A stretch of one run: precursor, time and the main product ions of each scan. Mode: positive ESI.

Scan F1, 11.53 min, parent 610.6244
mass_to_charge <- c(281.2913, 282.2772, 283.2828, 299.3040, 309.3269, 310.2661, 310.3112, 311.3108, 327.3355, 565.5659)
y <- c(34, 100, 20, 46, 24, 10, 100, 31, 53, 23)

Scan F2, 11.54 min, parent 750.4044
mass_to_charge <- c(693.3468, 709.3779, 710.3813, 711.3778, 712.3802, 713.3837)
y <- c(3, 100, 49, 50, 15, 2)

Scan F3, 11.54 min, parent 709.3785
mass_to_charge <- c(226.9568, 296.1873, 437.1785, 495.2700, 521.1962, 551.3262, 607.4077, 608.3873, 693.3375, 709.3813)
y <- c(8, 6, 9, 11, 8, 11, 13, 9, 10, 100)

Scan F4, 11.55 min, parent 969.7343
mass_to_charge <- c(315.1816, 335.1552, 335.2149, 657.5043, 658.5056, 685.4590, 965.7200, 966.7366, 967.7576, 969.7369)
y <- c(4, 4, 14, 9, 5, 5, 7, 5, 6, 100)

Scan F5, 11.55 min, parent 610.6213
mass_to_charge <- c(281.2931, 282.2773, 283.2818, 299.3075, 309.3241, 310.3088, 311.3175, 327.3379, 565.5672, 566.5736)
y <- c(41, 79, 18, 31, 14, 100, 14, 46, 8, 13)

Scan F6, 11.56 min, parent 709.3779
mass_to_charge <- c(191.1140, 411.1905, 495.2603, 496.2660, 551.3271, 552.3194, 607.3909, 608.3919, 707.1643, 709.3747)
y <- c(8, 9, 15, 14, 17, 10, 20, 11, 15, 100)

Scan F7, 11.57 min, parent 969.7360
mass_to_charge <- c(226.9462, 335.2190, 657.5084, 685.4626, 685.4872, 686.4677, 965.7431, 966.7543, 967.6814, 969.7322)
y <- c(4, 14, 11, 5, 5, 8, 4, 4, 5, 100)

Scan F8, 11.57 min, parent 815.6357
mass_to_charge <- c(175.0277, 217.0845, 226.9494, 342.0373, 407.1510, 587.5464, 613.5536, 742.7188, 813.6554, 815.6384)
y <- c(4, 5, 5, 4, 4, 5, 3, 4, 4, 100)

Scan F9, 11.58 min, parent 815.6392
mass_to_charge <- c(158.9642, 218.9379, 226.9500, 231.0611, 265.2190, 405.1136, 481.2622, 745.5047, 813.5814, 815.6374)
y <- c(4, 2, 3, 4, 2, 2, 2, 3, 3, 100)

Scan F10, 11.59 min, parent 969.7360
mass_to_charge <- c(305.2442, 335.2189, 587.5594, 588.5520, 657.4911, 658.5077, 685.4518, 965.7059, 966.7303, 969.7346)
y <- c(6, 22, 6, 8, 10, 6, 10, 11, 6, 100)

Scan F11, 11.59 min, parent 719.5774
mass_to_charge <- c(107.0874, 124.9412, 226.9274, 255.0766, 309.2694, 330.1197, 417.1758, 587.5468, 588.5431, 719.5789)
y <- c(3, 4, 3, 4, 4, 3, 3, 10, 4, 100)

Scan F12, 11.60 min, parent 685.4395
mass_to_charge <- c(161.0194, 175.0357, 223.1000, 225.0816, 296.9809, 299.3088, 301.1687, 383.1417, 614.5583, 685.4392)
y <- c(9, 7, 10, 7, 7, 9, 7, 10, 8, 100)

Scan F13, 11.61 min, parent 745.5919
mass_to_charge <- c(158.9637, 194.9983, 213.0067, 223.0976, 250.1132, 503.3440, 677.5311, 709.3776, 743.5038, 745.5925)
y <- c(2, 2, 2, 2, 2, 1, 2, 21, 3, 100)

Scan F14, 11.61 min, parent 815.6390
mass_to_charge <- c(176.0701, 185.8952, 196.0431, 251.1134, 278.9609, 424.1634, 582.2568, 614.5955, 712.3733, 815.6372)
y <- c(11, 7, 8, 7, 9, 7, 7, 10, 8, 100)

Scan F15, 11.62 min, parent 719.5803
mass_to_charge <- c(121.0142, 165.1606, 197.0905, 243.0777, 279.9569, 394.2032, 421.1908, 431.0815, 562.4069, 719.5819)
y <- c(3, 3, 4, 3, 3, 3, 4, 4, 3, 100)

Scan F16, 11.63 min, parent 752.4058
mass_to_charge <- c(211.0936, 226.9501, 693.3516, 695.3458, 709.3816, 710.3815, 711.3792, 712.3798, 713.3901, 750.3904)
y <- c(2, 2, 4, 2, 100, 54, 66, 24, 6, 2)

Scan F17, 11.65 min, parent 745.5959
mass_to_charge <- c(195.0045, 237.1072, 254.9918, 310.2858, 315.1938, 709.3764, 742.4952, 743.4887, 743.5270, 745.5953)
y <- c(2, 1, 1, 1, 1, 3, 1, 3, 1, 100)

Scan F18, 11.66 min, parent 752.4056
mass_to_charge <- c(123.0465, 693.3281, 695.3385, 709.3813, 710.2989, 710.3827, 711.3077, 711.3831, 712.3792, 713.3875)
y <- c(4, 4, 4, 100, 4, 39, 4, 56, 23, 4)

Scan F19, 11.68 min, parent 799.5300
mass_to_charge <- c(135.0944, 158.9688, 162.9941, 171.0116, 326.2747, 663.4425, 663.5562, 664.5560, 665.4334, 665.5627)
y <- c(3, 4, 4, 4, 4, 5, 100, 36, 3, 17)

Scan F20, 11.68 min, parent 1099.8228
mass_to_charge <- c(158.9649, 185.0862, 205.1195, 283.2625, 309.2804, 310.2867, 311.2964, 433.1216, 532.2930, 1099.8337)
y <- c(7, 6, 6, 6, 14, 11, 24, 6, 6, 100)

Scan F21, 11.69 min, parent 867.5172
mass_to_charge <- c(158.9631, 222.1077, 226.9538, 229.0050, 276.9991, 283.2640, 309.2773, 369.1203, 663.5481, 865.6826)
y <- c(74, 9, 100, 7, 8, 6, 12, 6, 10, 23)

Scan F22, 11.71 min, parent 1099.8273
mass_to_charge <- c(133.0307, 283.2699, 309.2240, 309.2730, 310.2809, 311.2469, 311.2961, 312.2964, 338.3065, 1099.8206)
y <- c(3, 6, 4, 11, 7, 3, 8, 8, 4, 100)

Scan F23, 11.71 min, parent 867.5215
mass_to_charge <- c(158.9652, 207.0941, 226.9136, 226.9531, 231.0693, 291.1343, 363.2532, 401.1399, 663.5460, 865.6755)
y <- c(100, 8, 8, 77, 6, 6, 6, 6, 16, 49)

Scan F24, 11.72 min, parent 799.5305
mass_to_charge <- c(156.1490, 163.0034, 195.0033, 663.4850, 663.5584, 664.3885, 664.5595, 665.5542, 666.5694, 797.6420)
y <- c(3, 5, 9, 9, 100, 3, 49, 13, 5, 6)

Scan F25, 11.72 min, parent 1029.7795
mass_to_charge <- c(205.0520, 255.2372, 255.9378, 283.2666, 284.2719, 311.2969, 312.2845, 339.3287, 896.6903, 1029.7833)
y <- c(5, 4, 3, 16, 5, 17, 3, 4, 3, 100)

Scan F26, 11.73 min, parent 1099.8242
mass_to_charge <- c(132.9898, 309.2803, 310.2761, 311.2948, 312.2951, 313.2928, 513.9229, 531.3276, 1030.7799, 1099.8239)
y <- c(4, 5, 7, 17, 6, 4, 4, 4, 4, 100)

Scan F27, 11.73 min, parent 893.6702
mass_to_charge <- c(184.8959, 229.0854, 230.1153, 252.9655, 307.2574, 463.3253, 610.3890, 652.5753, 891.7104, 893.6602)
y <- c(6, 6, 9, 6, 6, 6, 8, 6, 19, 100)

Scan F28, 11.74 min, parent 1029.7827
mass_to_charge <- c(283.2601, 284.2662, 311.2962, 312.2891, 320.9705, 371.0198, 663.5479, 893.7071, 894.6819, 1029.7773)
y <- c(17, 5, 15, 6, 3, 3, 4, 3, 3, 100)

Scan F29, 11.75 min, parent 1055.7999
mass_to_charge <- c(219.0575, 283.2637, 284.2638, 309.2757, 310.2879, 311.2940, 312.3005, 313.2932, 337.3053, 1055.8041)
y <- c(3, 7, 5, 7, 6, 8, 5, 3, 5, 100)

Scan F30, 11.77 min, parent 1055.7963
mass_to_charge <- c(175.0313, 283.2606, 309.2757, 310.2854, 311.2939, 312.2986, 313.2983, 337.3073, 1052.8514, 1055.7974)
y <- c(2, 4, 5, 4, 10, 7, 2, 4, 2, 100)

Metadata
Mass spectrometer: maXis
Study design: Bacillus subtilis EA-CB0015 morphotype strains (ML, S, T, and the combined MLDT) were compared with the wild type. Intracellular and extracellular methanol-water extracts were profiled by LC-MS/MS to see how metabolite profiles differ between morphotypes.
Run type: blank
Study: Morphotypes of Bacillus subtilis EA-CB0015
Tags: Bacillus subtilis, Morphotype B. subtilis
Accession: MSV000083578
